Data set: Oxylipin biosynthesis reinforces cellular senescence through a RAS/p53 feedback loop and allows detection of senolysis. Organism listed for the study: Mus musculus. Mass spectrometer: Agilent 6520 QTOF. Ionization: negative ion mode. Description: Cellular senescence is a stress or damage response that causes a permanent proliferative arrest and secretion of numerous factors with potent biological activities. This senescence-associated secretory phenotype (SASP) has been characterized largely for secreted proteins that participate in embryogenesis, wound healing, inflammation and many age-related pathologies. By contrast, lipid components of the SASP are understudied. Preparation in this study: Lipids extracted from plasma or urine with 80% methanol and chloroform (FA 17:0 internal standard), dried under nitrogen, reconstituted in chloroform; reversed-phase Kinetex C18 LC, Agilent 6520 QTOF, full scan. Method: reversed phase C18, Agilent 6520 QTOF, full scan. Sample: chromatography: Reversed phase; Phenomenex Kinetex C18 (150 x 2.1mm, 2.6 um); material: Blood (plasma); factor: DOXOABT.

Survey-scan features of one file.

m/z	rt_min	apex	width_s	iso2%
988.812	32.38	1.3e3	8	-
713.608	32.40	2.7e3	83	-
707.599	32.40	2.0e3	24	-
619.566	32.40	1.9e3	11	-
1005.813	32.40	1.8e3	30	-
961.807	32.40	1.7e3	10	-
1003.811	32.40	1.7e3	18	-
1020.809	32.40	1.4e3	9	-
1057.849	32.40	1.4e3	5	-
809.657	32.40	1.3e3	9	-
547.491	32.40	1.3e3	17	-
623.510	32.40	1.2e3	11	-
635.589	32.41	3.0e3	18	-
664.623	32.41	2.5e3	9	-
605.540	32.41	2.1e3	8	-
945.795	32.41	1.5e3	12	-
411.328	32.41	1.5e3	15	-
525.410	32.41	1.4e3	9	-
114.066	32.41	1.3e3	11	-
732.655	32.41	1.2e3	18	-
287.994	32.43	3.1e3	142	-
835.669	32.43	2.9e3	18	-
825.635	32.43	2.8e3	33	-
806.456	32.43	2.4e3	42	-
721.605	32.43	2.4e3	24	-
792.674	32.43	2.3e3	14	-
876.719	32.43	2.3e3	22	-
723.571	32.43	2.3e3	9	-
923.719	32.43	2.2e3	13	-
961.781	32.43	2.2e3	18	-
751.589	32.43	2.1e3	34	-
737.590	32.43	2.0e3	6	-
1063.822	32.43	1.8e3	20	-
881.652	32.43	1.8e3	24	-
1103.877	32.43	1.8e3	23	-
936.741	32.43	1.7e3	15	-
257.937	32.43	1.7e3	27	-
995.766	32.43	1.6e3	15	-
1093.854	32.43	1.6e3	40	-
915.743	32.43	1.6e3	11	-
1029.811	32.43	1.5e3	18	-
514.895	32.43	1.4e3	9	-
551.490	32.43	1.4e3	8	-
465.452	32.45	3.3e3	34	-
777.684	32.45	3.3e3	47	-
437.406	32.45	2.3e3	7	-
817.698	32.45	2.0e3	24	-
575.510	32.45	1.6e3	15	-
495.414	32.45	1.6e3	8	-
929.770	32.45	1.4e3	18	-
943.767	32.45	1.3e3	9	-
589.511	32.45	1.2e3	9	-
649.596	32.47	3.0e3	8	-
479.447	32.47	2.5e3	12	-
432.341	32.47	1.4e3	35	-
533.390	32.48	2.9e3	7	-
665.580	32.48	2.8e3	9	-
989.791	32.48	2.7e3	27	-
692.625	32.48	2.7e3	11	-
593.520	32.48	2.4e3	7	-
820.688	32.48	2.3e3	16	-
664.614	32.48	2.3e3	12	-
909.699	32.48	2.0e3	13	-
965.763	32.48	1.9e3	7	-
1061.851	32.48	1.9e3	25	-
892.736	32.48	1.9e3	28	-
951.723	32.48	1.8e3	15	-
1107.865	32.48	1.7e3	23	-
938.723	32.48	1.5e3	12	-
950.747	32.48	1.5e3	11	-
1002.807	32.48	1.4e3	13	-
736.612	32.48	1.3e3	10	-
804.602	32.50	3.0e3	24	-
171.092	32.50	2.8e3	9	-
184.177	32.50	1.8e3	46	-
977.805	32.50	1.6e3	12	-
985.750	32.50	1.5e3	26	-
577.539	32.52	3.3e3	6	-
131.070	32.52	3.0e3	94	-
771.652	32.52	2.9e3	40	-
591.552	32.52	2.9e3	9	-
773.658	32.52	2.5e3	18	-
731.634	32.52	2.4e3	10	-
632.593	32.52	2.4e3	95	-
861.745	32.52	2.3e3	16	-
91.023	32.52	2.1e3	102	-
829.670	32.52	1.5e3	9	-
973.809	32.52	1.4e3	9	-
481.414	32.52	1.3e3	6	-
893.729	32.53	2.8e3	22	-
921.740	32.53	2.7e3	23	-
949.756	32.53	2.5e3	42	-
973.789	32.53	2.2e3	13	-
765.628	32.53	2.0e3	8	-
1007.808	32.53	1.9e3	53	-
992.815	32.53	1.8e3	8	-
934.761	32.53	1.7e3	27	-
1087.855	32.53	1.7e3	34	-
1103.850	32.53	1.6e3	13	-
1119.856	32.53	1.4e3	7	-
293.206	32.55	2.9e3	24	-
703.614	32.55	2.5e3	7	-
689.617	32.55	2.3e3	28	-
223.027	32.55	2.0e3	4	-
978.794	32.55	1.4e3	10	-
139.039	32.57	2.5e3	60	-
83.015	32.57	2.2e3	76	-
564.531	32.57	1.9e3	47	-
702.572	32.57	1.8e3	14	-
1017.818	32.57	1.7e3	18	-
121.063	32.57	1.7e3	39	-
901.750	32.57	1.6e3	19	-
341.329	32.57	1.5e3	16	-
815.688	32.57	1.4e3	12	-
167.139	32.57	1.3e3	13	-
466.456	32.57	1.3e3	15	-
849.701	32.58	2.7e3	28	-
832.486	32.58	2.7e3	27	-
933.742	32.58	2.7e3	21	-
975.803	32.58	2.4e3	15	-
200.121	32.58	2.2e3	16	-
618.289	32.58	2.1e3	41	-
981.747	32.58	1.9e3	14	-
1055.870	32.58	1.9e3	18	-
365.335	32.58	1.8e3	12	-
790.680	32.58	1.8e3	19	-
425.325	32.58	1.7e3	8	-
1089.866	32.58	1.6e3	30	-
750.548	32.58	1.6e3	9	-
880.714	32.58	1.4e3	10	-
381.358	32.60	2.8e3	10	-
748.658	32.60	2.6e3	34	-
167.104	32.60	2.2e3	36	-
989.813	32.60	1.9e3	26	-
1091.846	32.60	1.8e3	32	-
1117.870	32.60	1.4e3	24	-
508.480	32.62	3.0e3	95	-
143.068	32.62	3.0e3	16	-
577.534	32.62	3.0e3	35	-
605.562	32.62	2.9e3	29	-
479.440	32.62	1.9e3	18	-
717.646	32.62	1.8e3	12	-
151.075	32.62	1.8e3	56	-
887.735	32.62	1.6e3	24	-
979.792	32.62	1.3e3	11	-
637.525	32.62	1.3e3	12	-
779.645	32.63	3.0e3	12	-
819.673	32.63	2.9e3	12	-
907.709	32.63	2.7e3	23	-
579.520	32.63	2.6e3	7	-
919.755	32.63	2.5e3	35	-
691.599	32.63	2.5e3	12	-
758.609	32.63	2.2e3	39	-
935.750	32.63	2.2e3	31	-
1009.773	32.63	2.1e3	24	-
904.740	32.63	1.8e3	16	-
1107.840	32.63	1.6e3	21	-
1065.820	32.63	1.5e3	8	-
690.625	32.63	1.5e3	16	-
1043.808	32.63	1.5e3	12	-
1018.822	32.63	1.4e3	11	-
297.239	32.65	3.1e3	36	-
775.679	32.65	2.9e3	36	-
749.624	32.65	2.8e3	6	-
715.611	32.65	1.7e3	30	-
1045.846	32.65	1.3e3	12	-
609.513	32.65	1.3e3	6	-
962.794	32.65	1.2e3	7	-
492.327	32.67	2.5e3	35	-
859.745	32.67	1.9e3	15	-
1147.886	32.67	1.3e3	6	-
891.737	32.68	2.8e3	21	-
708.629	32.68	2.7e3	27	-
991.788	32.68	2.4e3	12	-
1059.839	32.68	1.8e3	14	-
931.777	32.68	1.7e3	19	-
965.749	32.68	1.6e3	15	-
874.727	32.68	1.5e3	11	-
1073.847	32.68	1.3e3	6	-
633.593	32.70	2.9e3	34	-
139.109	32.70	2.8e3	48	-
591.545	32.70	2.4e3	19	-
889.745	32.70	2.3e3	11	-
847.725	32.70	2.3e3	27	-
1005.816	32.70	2.0e3	12	-
737.571	32.70	2.0e3	26	-
907.737	32.70	2.0e3	9	-
707.609	32.70	2.0e3	13	-
991.814	32.70	1.9e3	17	-
493.270	32.70	1.8e3	11	-
764.683	32.70	1.7e3	27	-
1061.830	32.70	1.5e3	6	-
1063.846	32.70	1.5e3	21	-
990.815	32.70	1.4e3	15	-
396.390	32.70	1.4e3	12	-
551.478	32.70	1.4e3	13	-
157.081	32.72	2.9e3	8	-
804.598	32.72	2.8e3	29	-
211.137	32.72	2.4e3	6	-
829.692	32.72	1.5e3	15	-
